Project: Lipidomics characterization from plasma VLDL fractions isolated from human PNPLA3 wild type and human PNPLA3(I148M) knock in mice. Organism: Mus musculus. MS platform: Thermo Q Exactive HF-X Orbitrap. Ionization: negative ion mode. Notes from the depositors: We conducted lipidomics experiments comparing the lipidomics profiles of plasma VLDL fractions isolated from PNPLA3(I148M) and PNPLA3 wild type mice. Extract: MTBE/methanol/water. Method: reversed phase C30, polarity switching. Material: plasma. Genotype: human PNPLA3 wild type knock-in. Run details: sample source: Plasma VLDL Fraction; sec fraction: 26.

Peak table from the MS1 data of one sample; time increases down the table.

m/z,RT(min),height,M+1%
651.6302,20.61,8.7e4,-
622.8617,20.63,9.6e4,-
315.0819,20.63,8.9e4,-
567.5370,20.63,8.5e4,-
538.5294,20.64,8.5e4,-
384.0837,20.64,7.0e4,-
231.0486,20.64,6.8e4,-
484.9549,20.66,1.5e5,-
249.0230,20.66,1.3e5,-
584.8412,20.66,8.8e4,-
246.1211,20.66,7.1e4,-
247.7944,20.66,6.9e4,-
385.1342,20.66,6.7e4,-
492.8562,20.67,8.0e4,-
327.0927,20.69,6.9e4,-
731.6231,20.70,1.2e5,-
594.9637,20.70,9.6e4,-
219.0983,20.70,8.1e4,-
743.5954,20.70,7.9e4,-
566.8924,20.72,8.0e4,-
239.1292,20.72,7.3e4,-
247.0941,20.72,6.8e4,-
426.9512,20.73,1.0e5,-
460.8920,20.73,9.4e4,-
221.1543,20.73,7.5e4,-
230.9861,20.74,2.7e5,-
248.9384,20.74,2.3e5,-
510.8822,20.74,7.6e4,-
212.9107,20.74,7.2e4,-
224.9116,20.76,1.4e5,-
538.9262,20.76,8.1e4,-
567.5371,20.76,8.1e4,-
249.1201,20.77,8.1e4,-
690.9554,20.79,2.0e5,-
372.1267,20.79,8.8e4,-
231.0483,20.79,7.0e4,-
508.8686,20.79,6.8e4,-
490.8588,20.80,1.1e5,-
269.1402,20.80,1.0e5,-
522.9113,20.80,9.0e4,-
375.1646,20.80,8.1e4,-
249.2139,20.82,1.1e5,-
262.9895,20.82,9.8e4,-
506.8971,20.83,2.2e5,-
470.9392,20.83,2.2e5,-
556.8714,20.83,1.1e5,-
384.0838,20.83,9.1e4,-
489.9303,20.83,6.9e4,-
538.9593,20.83,6.7e4,-
586.8377,20.85,1.1e5,-
588.8354,20.85,9.0e4,-
301.0768,20.85,8.6e4,-
486.9525,20.85,7.7e4,-
472.9111,20.85,7.0e4,-
304.1265,20.85,7.0e4,-
249.0097,20.86,1.8e5,-
346.9975,20.86,1.0e5,-
467.9483,20.86,1.0e5,-
458.8946,20.86,1.0e5,-
285.9673,20.86,8.8e4,-
514.8935,20.86,8.8e4,-
570.5173,20.86,8.4e4,-
514.4546,20.86,7.9e4,-
421.9426,20.86,6.9e4,-
500.9066,20.88,1.7e5,-
248.8264,20.88,1.1e5,-
542.8553,20.88,1.0e5,-
300.9762,20.88,9.5e4,-
480.9607,20.88,9.0e4,-
737.5810,20.88,9.0e4,-
715.6138,20.88,9.0e4,-
566.5599,20.88,7.6e4,-
539.5051,20.88,7.0e4,-
346.8722,20.89,2.5e5,-
668.6276,20.89,1.1e5,-
247.7947,20.89,9.6e4,-
651.6303,20.90,1.0e5,-
280.9311,20.90,9.1e4,-
578.8697,20.90,8.9e4,-
315.1425,20.90,8.3e4,-
854.9615,20.90,8.2e4,-
470.9134,20.90,7.6e4,-
534.8667,20.90,7.2e4,-
371.1687,20.90,6.9e4,-
224.9156,20.92,1.4e5,-
248.7293,20.92,1.2e5,-
586.9037,20.92,1.0e5,-
247.0940,20.92,8.5e4,-
798.6072,20.92,8.3e4,-
702.5880,20.92,7.5e4,-
585.5352,20.92,7.3e4,-
341.1585,20.92,7.2e4,-
455.4112,20.93,9.7e4,-
225.8969,20.93,9.1e4,-
426.9852,20.93,9.1e4,-
248.9323,20.93,8.9e4,-
243.1174,20.93,8.4e4,-
365.1350,20.93,7.1e4,-
243.0603,20.95,1.2e5,-
466.9446,20.95,1.0e5,-
331.1128,20.95,8.2e4,-
457.1669,20.95,8.1e4,-
203.0204,20.95,7.1e4,-
230.0413,20.96,8.9e4,-
257.1256,20.96,7.6e4,-
743.5954,20.98,1.1e5,-
262.1237,20.99,7.9e4,-
315.0819,21.01,8.6e4,-
756.9458,21.01,7.2e4,-
604.8508,21.01,7.2e4,-
212.9107,21.02,9.4e4,-
838.9485,21.02,6.6e4,-
574.8844,21.04,9.7e4,-
266.9105,21.04,9.3e4,-
584.9063,21.04,9.2e4,-
538.9264,21.04,8.8e4,-
793.6300,21.04,7.9e4,-
229.1075,21.04,7.4e4,-
679.6621,21.04,7.0e4,-
719.5873,21.07,9.2e4,-
213.0990,21.08,7.9e4,-
544.9671,21.10,7.3e4,-
317.9654,21.11,1.0e5,-
249.1496,21.13,9.5e4,-
525.4703,21.13,8.1e4,-
219.0982,21.13,7.3e4,-
249.0094,21.14,1.6e5,-
248.8266,21.14,8.7e4,-
243.1026,21.14,8.1e4,-
536.8849,21.15,8.6e4,-
312.9186,21.15,7.6e4,-
504.8761,21.15,7.6e4,-
519.9191,21.15,7.2e4,-
384.9212,21.15,6.7e4,-
466.9447,21.17,1.3e5,-
456.8979,21.17,1.2e5,-
852.9643,21.18,1.4e5,-
253.0890,21.18,1.1e5,-
557.9169,21.18,9.9e4,-
343.9258,21.18,9.4e4,-
508.8940,21.18,9.4e4,-
257.1259,21.18,9.1e4,-
518.9160,21.20,3.1e5,-
538.8610,21.20,2.2e5,-
285.9672,21.20,1.2e5,-
489.9302,21.20,1.1e5,-
458.8948,21.20,1.0e5,-
514.4540,21.20,9.5e4,-
239.1291,21.20,8.3e4,-
399.1502,21.20,7.2e4,-
248.9381,21.21,2.8e5,-
554.8739,21.21,2.0e5,-
586.8378,21.21,1.3e5,-
367.9068,21.21,1.1e5,-
492.8560,21.21,1.1e5,-
506.8726,21.21,9.0e4,-
317.9656,21.21,8.8e4,-
308.9161,21.21,8.4e4,-
365.1350,21.21,7.7e4,-
468.9418,21.23,2.5e5,-
514.9215,21.23,1.3e5,-
276.1037,21.23,1.1e5,-
331.1125,21.23,1.0e5,-
486.9523,21.23,8.7e4,-
715.6149,21.23,6.7e4,-
656.8862,21.24,1.6e5,-
510.8816,21.24,1.6e5,-
248.8303,21.24,1.3e5,-
333.9384,21.24,1.2e5,-
401.9253,21.24,1.2e5,-
514.8934,21.24,1.1e5,-
300.9760,21.24,1.0e5,-
468.8976,21.24,8.9e4,-
548.8828,21.24,7.6e4,-
469.9138,21.24,7.5e4,-
356.9806,21.24,7.4e4,-
372.1266,21.24,6.8e4,-
353.9547,21.26,3.2e5,-
516.9188,21.26,2.7e5,-
467.9480,21.26,1.6e5,60
442.8945,21.26,1.6e5,-
224.9118,21.26,1.4e5,-
346.9973,21.26,1.1e5,-
584.8408,21.26,1.1e5,-
344.0908,21.26,9.7e4,-
535.9354,21.26,9.0e4,-
570.5169,21.26,8.8e4,-
653.6087,21.26,8.8e4,-
321.9440,21.26,8.4e4,-
342.0535,21.26,8.3e4,-
460.8919,21.26,7.4e4,-
237.0877,21.26,7.1e4,-
710.6510,21.26,6.8e4,-
248.7293,21.27,1.6e5,-
396.8913,21.27,1.1e5,-
264.9343,21.27,1.1e5,-
362.9414,21.27,1.1e5,-
421.9422,21.27,1.1e5,-
358.0860,21.27,9.8e4,-
279.0095,21.27,8.5e4,-
315.1035,21.27,8.3e4,-
208.0724,21.27,7.5e4,-
557.5028,21.27,7.1e4,-
540.8346,21.27,7.1e4,-
262.1238,21.28,8.1e4,-
470.9130,21.28,7.5e4,-
384.0835,21.30,1.1e5,-
249.0228,21.30,9.0e4,-
594.5924,21.30,8.8e4,-
294.0972,21.30,7.7e4,-
427.1060,21.30,7.4e4,-
229.0506,21.31,1.0e5,-
525.4708,21.31,6.7e4,-
303.1316,21.31,6.7e4,-
588.8351,21.33,9.7e4,-
262.9895,21.33,9.3e4,-
371.1686,21.33,8.6e4,-
572.8225,21.33,8.4e4,-
779.7493,21.34,6.8e4,-
249.1176,21.36,1.1e5,-
570.8899,21.37,1.0e5,-
572.8878,21.37,1.0e5,-
542.4860,21.37,7.4e4,-
574.8845,21.39,7.8e4,-
348.8697,21.40,2.8e5,-
248.9492,21.40,2.3e5,-
620.8642,21.40,1.0e5,-
229.9375,21.40,9.7e4,-
212.9106,21.40,9.6e4,-
225.8969,21.40,9.5e4,-
399.1502,21.40,9.4e4,-
798.6075,21.40,9.2e4,-
243.1026,21.40,8.0e4,-
267.0105,21.40,7.8e4,-
606.8483,21.42,9.2e4,-
567.5366,21.42,7.6e4,-
594.9636,21.43,9.4e4,-
511.4740,21.43,7.9e4,-
514.4547,21.43,7.1e4,-
840.9465,21.45,9.5e4,-
536.9282,21.45,8.3e4,-
243.0603,21.46,1.1e5,-
618.8681,21.46,8.2e4,-
608.8462,21.48,8.5e4,-
838.9485,21.48,7.3e4,-
249.0052,21.49,2.9e5,-
304.1265,21.49,8.3e4,-
679.6622,21.49,7.2e4,-
361.1484,21.49,6.8e4,-
572.8225,21.51,7.7e4,-
586.9031,21.52,1.3e5,-
439.8889,21.54,8.7e4,-
385.1345,21.54,8.3e4,-
355.1374,21.54,7.4e4,-
402.9849,21.54,7.3e4,-
372.1267,21.54,6.9e4,-
743.5957,21.55,1.2e5,-
341.1081,21.55,9.4e4,-
595.5682,21.55,8.9e4,-
249.0229,21.56,1.0e5,-
375.1640,21.56,7.8e4,-
208.0493,21.56,6.8e4,-
772.9583,21.58,2.1e5,-
539.5053,21.58,1.0e5,-
262.1237,21.58,8.8e4,-
255.1100,21.58,7.7e4,-
426.9852,21.59,9.4e4,-
644.9613,21.59,9.0e4,-
482.9575,21.61,1.6e5,-
506.8729,21.61,1.0e5,-
280.9314,21.61,8.9e4,-
470.9391,21.62,2.5e5,-
588.8352,21.62,1.4e5,-
303.1316,21.62,9.5e4,-
315.0820,21.62,9.1e4,-
317.9654,21.62,7.7e4,-
544.9668,21.64,9.0e4,-
248.7294,21.67,1.6e5,-
249.2138,21.67,1.1e5,-
249.2200,21.67,8.0e4,-
514.4542,21.68,1.1e5,-
594.5916,21.68,9.7e4,-
470.9125,21.68,7.3e4,-
249.0016,21.70,3.0e5,-
248.9494,21.70,2.1e5,-
386.1299,21.70,1.1e5,-
219.0983,21.70,9.6e4,-
400.1087,21.70,9.1e4,-
715.6148,21.70,7.3e4,-
646.8573,21.70,7.0e4,-
236.1055,21.71,1.4e5,-
343.9257,21.71,1.3e5,-
225.8969,21.71,1.2e5,-
456.8980,21.71,1.1e5,-
371.1689,21.71,1.0e5,-
246.1211,21.71,9.7e4,-
713.6208,21.71,9.6e4,-
486.9520,21.71,9.0e4,-
282.0872,21.71,8.9e4,-
585.5347,21.71,8.6e4,-
258.1214,21.71,8.2e4,-
325.0340,21.71,8.1e4,-
356.9798,21.71,6.9e4,-
468.8974,21.71,6.8e4,-
588.8986,21.72,2.6e5,-
292.0905,21.72,2.2e5,-
467.9482,21.72,2.0e5,-
521.9142,21.72,2.0e5,46
510.8825,21.72,2.0e5,-
514.8938,21.72,1.8e5,-
399.9600,21.72,1.7e5,-
446.9061,21.72,1.7e5,-
285.9673,21.72,1.7e5,-
253.0890,21.72,1.6e5,-
333.9385,21.72,1.5e5,-
535.9357,21.72,1.5e5,-
279.0097,21.72,1.4e5,-
489.9301,21.72,1.3e5,-
249.0335,21.72,1.3e5,-
402.9851,21.72,1.3e5,-
414.9850,21.72,1.2e5,-
402.8850,21.72,1.1e5,-
719.5869,21.72,1.1e5,-
321.9440,21.72,1.1e5,-
542.8553,21.72,1.1e5,-
435.8941,21.72,1.1e5,-
208.0493,21.72,1.1e5,-
243.1174,21.72,1.0e5,-
334.9975,21.72,1.0e5,-
384.9212,21.72,9.5e4,-
266.0749,21.72,9.2e4,-
444.8920,21.72,8.6e4,-
539.5053,21.72,8.1e4,-
264.0950,21.72,8.1e4,-
227.1150,21.72,7.8e4,-
453.1359,21.72,7.0e4,-
552.8771,21.74,2.9e5,-
204.9700,21.74,1.9e5,-
273.1204,21.74,1.5e5,-
396.8914,21.74,1.3e5,-
384.0836,21.74,1.3e5,-
362.9415,21.74,1.3e5,-
315.1036,21.74,1.0e5,-
331.1130,21.74,1.0e5,-
578.8694,21.74,1.0e5,-
344.0907,21.74,9.9e4,-
375.1522,21.74,9.0e4,-
494.8527,21.74,8.4e4,-
301.0767,21.74,8.3e4,-
327.0927,21.74,7.4e4,-
307.1092,21.74,6.8e4,-
541.4829,21.75,2.1e5,-
492.8560,21.75,1.0e5,-
249.1496,21.75,1.0e5,-
727.6013,21.75,8.5e4,-
570.5175,21.75,8.3e4,-
286.0270,21.75,7.8e4,-
751.7178,21.77,1.2e5,-
486.4231,21.77,1.0e5,-
529.4722,21.77,8.1e4,-
696.6586,21.78,1.5e5,-
496.4827,21.78,9.1e4,-
454.4352,21.78,8.8e4,-
625.5766,21.80,1.3e5,-
247.0940,21.80,9.8e4,-
525.4715,21.80,8.9e4,-
798.6075,21.81,9.6e4,-
315.1426,21.83,8.6e4,-
570.8904,21.83,7.8e4,-
542.4860,21.84,1.2e5,-
544.9677,21.84,7.1e4,-
315.0819,21.86,1.0e5,-
239.1293,21.86,9.6e4,-
724.6909,21.86,8.3e4,-
556.8712,21.87,1.1e5,-
485.1617,21.87,9.0e4,-
688.9583,21.89,3.0e5,-
543.0275,21.89,2.9e5,-
428.9637,21.89,1.9e5,-
653.6084,21.89,9.9e4,-
594.9640,21.89,9.1e4,-
779.7495,21.89,7.7e4,-
231.0487,21.89,6.9e4,-
508.8942,21.92,9.2e4,-
743.5959,21.93,2.2e5,-
224.9154,21.93,1.9e5,-
221.1545,21.93,1.3e5,-
524.5135,21.93,1.1e5,-
462.3234,21.93,8.2e4,-
238.0080,21.93,7.3e4,-
509.4943,21.94,2.9e5,-
701.5850,21.94,2.8e5,-
333.9382,21.94,2.4e5,-
709.6476,21.94,2.3e5,-
649.6514,21.94,2.2e5,-
241.0946,21.94,2.1e5,-
579.5729,21.94,2.1e5,-
311.1691,21.94,2.0e5,-
595.5684,21.94,1.8e5,-
489.9302,21.94,1.7e5,-
